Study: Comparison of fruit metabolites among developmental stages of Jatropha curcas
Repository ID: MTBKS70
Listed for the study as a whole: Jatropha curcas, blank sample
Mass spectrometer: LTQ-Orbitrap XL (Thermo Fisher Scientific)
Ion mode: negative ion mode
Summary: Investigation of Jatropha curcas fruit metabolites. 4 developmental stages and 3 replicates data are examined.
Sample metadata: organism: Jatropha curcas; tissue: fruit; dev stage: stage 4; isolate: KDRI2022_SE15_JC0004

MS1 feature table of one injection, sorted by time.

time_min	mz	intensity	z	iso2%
14.82	601.154	1.1e5	2	-
14.85	170.046	5.8e5	-	-
14.85	279.108	3.6e5	-	-
14.85	153.019	3.0e5	-	-
14.85	317.087	1.2e5	-	-
14.85	417.014	1.1e5	-	-
14.85	198.970	7.9e4	-	-
14.88	551.172	5.1e5	1	-
14.88	243.050	3.8e5	-	-
14.88	546.153	3.2e5	1	-
14.88	153.055	2.7e5	-	-
14.88	351.129	1.1e5	-	-
14.88	1027.370	9.2e4	-	-
14.88	281.957	7.8e4	-	-
14.88	505.167	7.4e4	-	-
14.91	382.099	5.6e5	-	-
14.91	371.097	4.6e5	1	-
14.91	1091.290	3.2e5	-	-
14.91	223.045	1.3e5	-	-
14.94	721.175	5.1e5	1	-
14.94	442.924	3.3e5	-	-
14.94	346.113	3.3e5	-	-
14.94	647.201	1.2e5	-	-
14.94	493.155	9.9e4	-	-
14.94	334.069	7.9e4	-	-
14.97	1178.427	4.6e5	-	-
14.97	1449.789	2.2e5	-	-
14.97	767.180	1.6e5	-	-
15.00	831.087	5.1e5	1	11
15.00	370.113	4.0e5	-	-
15.00	931.255	2.4e5	1	-
15.00	425.038	1.0e5	-	-
15.03	519.170	2.1e5	-	-
15.03	414.103	1.5e5	-	-
15.06	345.118	6.9e5	1	-
15.06	302.064	1.4e5	-	-
15.06	694.226	1.1e5	-	-
15.06	225.087	8.8e4	-	-
15.06	609.147	8.0e4	-	-
15.09	256.076	3.8e5	-	-
